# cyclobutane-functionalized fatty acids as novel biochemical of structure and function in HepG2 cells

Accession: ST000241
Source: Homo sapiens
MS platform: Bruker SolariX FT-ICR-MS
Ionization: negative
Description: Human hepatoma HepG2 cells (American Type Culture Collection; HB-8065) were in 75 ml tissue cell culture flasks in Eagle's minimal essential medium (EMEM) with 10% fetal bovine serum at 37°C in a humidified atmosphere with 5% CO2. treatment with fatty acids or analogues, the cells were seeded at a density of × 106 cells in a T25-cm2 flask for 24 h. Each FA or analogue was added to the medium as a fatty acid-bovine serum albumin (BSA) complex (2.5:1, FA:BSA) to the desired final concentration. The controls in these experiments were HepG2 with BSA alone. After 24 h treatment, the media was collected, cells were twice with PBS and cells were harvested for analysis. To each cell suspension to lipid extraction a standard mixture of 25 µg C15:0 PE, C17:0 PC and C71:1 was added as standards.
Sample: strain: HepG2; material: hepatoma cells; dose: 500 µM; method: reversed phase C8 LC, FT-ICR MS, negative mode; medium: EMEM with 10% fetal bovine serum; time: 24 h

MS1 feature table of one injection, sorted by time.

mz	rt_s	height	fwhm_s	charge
794.516	1987	9.0e4	14	-
267.530	1987	7.1e4	72	-
671.067	1988	1.2e5	26	-
749.563	1991	1.1e5	49	-
459.196	2000	8.6e4	10	-
806.570	2001	1.1e5	16	-
845.542	2001	1.1e5	6	-
779.537	2002	8.0e4	5	-
671.067	2008	1.1e5	15	-
776.506	2012	1.1e5	29	-
776.543	2015	1.2e5	40	-
806.570	2022	1.3e5	15	-
776.506	2022	9.2e4	8	-
820.532	2025	8.8e4	6	-
749.563	2033	1.1e5	10	-
794.518	2033	1.0e5	4	-
802.558	2033	8.9e4	7	-
844.509	2033	8.5e4	12	-
459.195	2035	1.1e5	6	-
742.521	2042	9.0e4	9	-
802.559	2044	9.1e4	6	-
671.067	2047	1.3e5	30	-
981.096	2048	9.8e4	4	-
844.508	2051	1.0e5	6	-
649.678	2052	6.3e4	7	-
870.522	2059	8.1e4	10	-
845.541	2061	1.0e5	16	-
794.518	2061	9.3e4	13	-
776.543	2064	1.1e5	15	-
844.508	2065	1.0e5	10	-
806.569	2066	9.3e4	12	-
749.563	2070	1.1e5	30	-
267.530	2073	8.2e4	93	-
766.522	2073	7.7e4	9	-
776.506	2078	1.0e5	12	-
749.563	2080	1.1e5	16	-
806.570	2082	1.0e5	16	-
870.522	2087	9.2e4	5	-
844.508	2088	1.1e5	11	-
776.543	2089	1.2e5	19	-
857.651	2090	1.0e5	10	-
766.521	2097	6.9e4	6	-
649.990	2099	7.9e4	8	-
459.196	2107	8.2e4	7	-
844.508	2114	8.8e4	13	-
802.520	2116	9.1e4	9	-
749.563	2120	1.2e5	10	-
806.570	2122	1.1e5	26	-
742.522	2122	7.6e4	4	-
794.519	2125	9.5e4	16	-
747.547	2131	1.3e5	89	-
776.543	2134	1.2e5	17	-
845.542	2136	1.2e5	12	-
844.509	2139	1.3e5	10	-
749.563	2140	1.3e5	6	-
794.518	2141	7.7e4	5	-
845.543	2148	1.2e5	15	-
819.528	2149	1.3e5	16	-
459.196	2150	8.3e4	5	-
844.508	2152	9.9e4	11	-
981.098	2155	1.2e5	6	-
749.563	2158	1.0e5	10	-
258.858	2161	9.5e4	138	-
857.651	2162	1.0e5	6	-
794.516	2167	9.0e4	7	-
459.196	2167	7.4e4	6	-
806.570	2175	1.1e5	14	-
845.542	2177	9.7e4	20	-
820.531	2178	8.2e4	9	-
267.530	2181	7.5e4	19	-
751.513	2182	1.2e5	24	-
749.563	2183	1.0e5	4	-
776.543	2185	9.1e4	6	-
856.574	2189	8.2e4	5	-
747.547	2195	1.4e5	63	-
649.970	2196	6.7e4	6	-
267.530	2196	6.4e4	12	-
776.543	2200	9.9e4	10	-
802.519	2201	9.2e4	8	-
844.508	2203	1.4e5	49	-
827.081	2204	1.2e5	13	-
857.650	2204	8.3e4	9	-
870.522	2219	8.7e4	30	-
806.571	2222	9.6e4	12	-
802.559	2227	1.0e5	13	-
747.547	2229	9.0e4	11	-
806.570	2233	9.2e4	16	-
845.542	2239	9.7e4	20	-
776.543	2242	9.1e4	8	-
749.563	2252	1.2e5	70	-
806.570	2260	1.1e5	13	-
751.514	2260	8.2e4	8	-
857.651	2263	9.1e4	7	-
870.522	2264	9.9e4	26	-
766.520	2264	8.0e4	9	-
747.547	2265	1.2e5	13	-
749.563	2267	9.2e4	6	-
267.530	2272	6.0e4	8	-
459.196	2273	6.4e4	10	-
806.570	2276	1.0e5	49	-
1371.861	2282	1.3e5	6	-
1423.886	2286	9.6e4	9	-
671.067	2288	1.3e5	63	-
1371.864	2292	1.3e5	9	-
870.524	2292	9.9e4	6	-
981.096	2295	9.6e4	20	-
749.563	2295	8.9e4	9	-
819.528	2300	1.4e5	7	-
1344.845	2302	1.0e5	8	-
776.543	2304	7.9e4	8	-
258.858	2304	6.5e4	13	-
845.542	2305	7.7e4	4	-
793.514	2307	1.3e5	25	-
857.652	2307	1.0e5	4	-
1397.872	2313	1.1e5	5	-
1422.879	2315	1.1e5	8	-
981.099	2318	9.6e4	10	-
459.196	2318	6.3e4	6	-
747.547	2319	8.6e4	6	-
1344.843	2320	1.3e5	14	-
819.528	2321	1.2e5	12	-
870.522	2322	1.3e5	14	-
267.530	2327	6.6e4	16	-
819.528	2329	1.1e5	12	-
1421.879	2332	1.1e5	5	-
870.523	2333	1.3e5	5	-
1371.863	2334	9.3e4	7	-
459.196	2334	7.9e4	11	-
981.097	2335	9.7e4	9	-
845.542	2343	1.0e5	11	-
857.652	2345	1.2e5	7	-
751.514	2346	1.0e5	11	-
793.514	2349	1.2e5	73	-
830.559	2350	1.2e5	74	-
981.097	2352	9.7e4	19	-
223.036	2354	5.4e4	6	-
751.515	2355	8.2e4	24	-
749.563	2357	8.4e4	5	-
766.520	2359	7.6e4	5	-
459.196	2363	1.1e5	13	-
1395.868	2364	9.6e4	8	-
857.652	2368	9.8e4	11	-
1369.859	2369	1.4e5	8	-
258.858	2372	6.3e4	32	-
747.547	2375	7.7e4	17	-
749.563	2376	9.6e4	6	-
1371.864	2381	1.0e5	10	-
870.523	2382	9.1e4	12	-
1451.912	2387	1.2e5	19	-
981.097	2389	9.8e4	10	-
806.569	2394	7.9e4	9	-
671.067	2395	1.2e5	19	-
649.611	2396	7.0e4	13	-
749.563	2397	1.0e5	10	-
981.097	2399	1.3e5	31	-
751.513	2399	9.2e4	9	-
870.523	2403	9.7e4	11	-
819.530	2404	9.1e4	14	-
793.515	2407	8.2e4	4	-
749.564	2409	9.9e4	7	-
870.524	2415	9.2e4	12	-
896.536	2415	1.1e5	18	-
649.841	2415	8.3e4	10	-
258.858	2419	6.3e4	12	-
816.551	2422	8.3e4	4	-
1373.878	2423	1.2e5	5	-
276.203	2426	5.2e4	10	-
857.651	2430	1.2e5	24	-
751.513	2435	8.4e4	5	-
793.514	2436	1.1e5	14	-
1420.864	2442	9.5e4	5	-
751.514	2444	7.8e4	4	-
764.503	2447	7.8e4	9	-
845.543	2451	1.0e5	10	-
806.571	2452	1.4e5	14	-
459.196	2454	8.8e4	33	-
804.545	2455	1.3e5	71	-
1400.889	2455	1.1e5	6	-
793.514	2459	8.5e4	13	-
844.509	2462	1.2e5	21	-
764.504	2462	1.0e5	13	-
806.571	2464	8.0e4	6	-
459.196	2466	6.4e4	6	-
870.522	2469	1.2e5	7	-
1450.912	2484	1.3e5	13	-
1400.891	2486	9.0e4	8	-
819.527	2487	1.0e5	10	-
845.542	2494	1.0e5	8	-
870.522	2494	8.8e4	17	-
669.056	2495	7.6e4	11	-
749.563	2496	1.0e5	23	-
459.196	2500	8.1e4	6	-
764.504	2502	1.1e5	24	-
778.531	2503	1.3e5	9	-
766.521	2507	9.5e4	12	-
1449.906	2509	1.3e5	6	-
819.528	2509	9.4e4	21	-
857.651	2515	1.2e5	7	-
459.196	2517	8.0e4	8	-
738.491	2523	6.7e4	6	-
804.545	2527	1.1e5	15	-
669.057	2529	7.3e4	11	-
778.531	2530	1.3e5	22	-
844.508	2530	1.3e5	23	-
766.520	2530	8.8e4	31	-
845.513	2534	8.9e4	8	-
857.651	2537	1.2e5	18	-
896.536	2538	1.1e5	17	-
870.523	2540	1.2e5	6	-
738.487	2541	8.1e4	5	-
981.097	2543	1.2e5	25	-
749.563	2545	8.1e4	14	-
1423.895	2548	1.2e5	20	-
764.505	2548	1.1e5	15	-
1412.904	2549	1.1e5	5	-
1452.929	2551	1.1e5	4	-
793.514	2552	1.1e5	31	-
459.196	2553	9.9e4	28	-
845.541	2553	8.6e4	5	-
819.529	2562	1.1e5	7	-
870.523	2562	1.1e5	10	-
778.531	2573	1.2e5	60	-
819.527	2578	8.7e4	20	-
804.545	2581	1.1e5	32	-
857.650	2584	1.3e5	58	-
749.563	2585	1.1e5	6	-
806.570	2591	1.2e5	6	-
766.521	2592	9.6e4	5	-
981.096	2599	1.2e5	25	-
766.521	2600	1.0e5	4	-
738.490	2601	9.5e4	18	-
870.522	2606	1.2e5	25	-
896.537	2607	9.7e4	13	-
749.564	2609	6.9e4	5	-
778.531	2617	1.2e5	13	-
1401.905	2618	1.4e5	25	-
804.545	2623	1.0e5	12	-
738.489	2626	1.2e5	40	-
844.509	2631	1.4e5	15	-
870.523	2631	1.0e5	9	-
778.531	2634	8.6e4	7	-
858.656	2637	9.4e4	8	-
804.545	2638	1.3e5	4	-
1428.918	2642	1.1e5	11	-
459.196	2643	9.6e4	5	-
790.539	2643	8.6e4	6	-
870.523	2647	1.3e5	18	-
858.655	2650	6.4e4	8	-
856.576	2652	1.0e5	10	-
749.563	2653	8.8e4	12	-
981.097	2654	1.3e5	26	-
738.490	2654	7.9e4	12	-
1447.894	2656	1.0e5	10	-
764.503	2662	1.1e5	17	-
1428.923	2664	1.4e5	10	-
793.515	2677	7.3e4	10	-
857.652	2678	1.3e5	28	-
459.196	2682	7.9e4	13	-
870.523	2685	1.2e5	11	-
1453.931	2687	1.2e5	13	-
1422.881	2688	8.9e4	13	-
764.504	2688	1.3e5	64	-
806.572	2693	9.5e4	8	-
1428.923	2695	1.2e5	4	-
830.558	2696	1.4e5	127	-
459.196	2698	9.0e4	6	-
790.540	2698	8.8e4	7	-
870.524	2700	1.1e5	15	-
828.081	2702	6.8e4	9	-
1402.910	2704	1.2e5	13	-
749.563	2704	8.3e4	8	-
981.096	2709	1.1e5	13	-
1447.890	2714	1.4e5	10	-
816.554	2715	9.7e4	27	-
1453.934	2716	1.1e5	8	-
1428.920	2717	1.0e5	10	-
767.523	2717	7.6e4	11	-
857.650	2719	1.2e5	20	-
276.203	2721	4.8e4	8	-
1402.907	2724	1.1e5	16	-
790.541	2728	8.1e4	11	-
870.523	2729	1.2e5	17	-
740.505	2730	1.0e5	6	-
1428.917	2731	1.2e5	4	-
981.096	2731	1.1e5	4	-
738.489	2734	1.1e5	28	-
740.505	2744	1.2e5	7	-
764.504	2749	1.0e5	11	-
790.541	2751	8.9e4	16	-
1428.914	2755	1.0e5	8	-
870.523	2756	1.1e5	10	-
844.508	2756	9.0e4	9	-
1451.924	2759	1.3e5	13	-
750.510	2759	1.2e5	26	-
740.506	2759	8.7e4	22	-
749.563	2760	9.7e4	32	-
804.544	2762	1.0e5	7	-
981.096	2767	1.1e5	24	-
819.529	2770	7.8e4	6	-
790.540	2771	1.2e5	18	-
1451.926	2775	1.2e5	5	-
738.489	2776	7.0e4	8	-
764.505	2779	9.3e4	13	-
844.509	2779	7.6e4	7	-
806.570	2779	6.4e4	8	-
804.544	2784	1.4e5	7	-
223.036	2784	4.7e4	5	-
830.558	2787	1.2e5	28	-
750.511	2790	1.1e5	14	-
804.545	2792	1.1e5	8	-
1427.917	2796	1.2e5	17	-
738.490	2796	1.0e5	14	-
742.521	2796	9.8e4	13	-
870.522	2799	1.3e5	13	-
830.560	2801	1.1e5	8	-
749.563	2801	7.8e4	4	-
740.506	2803	1.2e5	37	-
896.536	2803	1.0e5	17	-
844.507	2810	9.3e4	8	-
816.553	2814	8.0e4	5	-
790.539	2819	1.2e5	14	-
750.511	2819	1.1e5	21	-
738.490	2821	8.4e4	6	-
1427.919	2823	1.3e5	24	-
857.652	2824	1.0e5	4	-
830.559	2832	1.1e5	11	-
1401.903	2835	1.3e5	10	-
857.651	2835	1.3e5	16	-
790.540	2837	8.9e4	11	-
828.084	2843	8.2e4	4	-
981.095	2844	1.2e5	16	-
742.521	2844	9.8e4	15	-
750.511	2847	9.8e4	17	-
740.506	2847	9.2e4	31	-
896.536	2848	1.1e5	4	-
830.559	2850	1.0e5	18	-
767.523	2851	6.9e4	9	-
714.493	2855	8.4e4	5	-
749.563	2865	9.3e4	12	-
764.505	2865	7.7e4	10	-
816.555	2866	8.0e4	20	-
750.510	2877	1.0e5	13	-
844.508	2878	8.9e4	9	-
459.196	2883	8.1e4	7	-
764.504	2883	7.9e4	7	-
750.510	2884	1.1e5	13	-
804.545	2886	8.0e4	4	-
749.564	2892	9.5e4	11	-
981.097	2894	1.1e5	13	-
1453.940	2895	1.2e5	9	1
459.196	2896	8.4e4	13	-
738.490	2898	1.2e5	5	-
750.511	2900	1.3e5	8	-
742.521	2906	1.3e5	6	-
1453.942	2909	1.1e5	9	1
749.564	2909	7.6e4	6	-
830.557	2910	1.2e5	11	-
750.511	2913	1.3e5	6	-
1428.922	2917	1.1e5	6	-
1425.908	2922	1.2e5	11	-
750.511	2923	1.0e5	11	-
742.521	2925	1.1e5	7	-
742.521	2938	1.3e5	4	-
767.522	2941	8.2e4	8	-
896.536	2943	1.1e5	5	-
740.506	2943	1.2e5	14	-
844.508	2944	8.5e4	11	-
459.196	2950	7.0e4	9	-
830.572	2950	6.8e4	4	-
750.510	2951	1.1e5	43	-
1400.901	2952	9.9e4	9	-
857.651	2954	1.2e5	22	-
459.196	2957	1.1e5	6	-
804.556	2957	1.0e5	6	-
1429.932	2958	1.1e5	7	-
738.490	2961	7.6e4	16	-
870.523	2961	8.3e4	6	-
742.521	2963	1.3e5	23	-
740.505	2964	8.8e4	7	-
844.509	2966	8.1e4	12	-
830.557	2967	1.1e5	9	-
804.557	2968	9.6e4	10	-
749.563	2970	7.8e4	7	-
740.506	2972	1.0e5	13	-
981.097	2976	1.2e5	15	-
870.521	2986	1.0e5	13	-
1455.947	2988	1.1e5	5	-
791.542	2994	7.3e4	8	-
1429.923	2995	1.0e5	9	-
896.537	2996	9.2e4	6	-
749.563	2998	8.2e4	4	-
844.508	3000	1.2e5	20	-
804.541	3004	9.4e4	6	-
858.654	3004	8.4e4	9	-
750.511	3006	1.0e5	27	-
671.067	3008	1.4e5	38	-
830.555	3008	9.5e4	10	-
276.203	3008	5.2e4	12	-
223.036	3009	5.1e4	8	-
981.097	3013	9.9e4	16	-
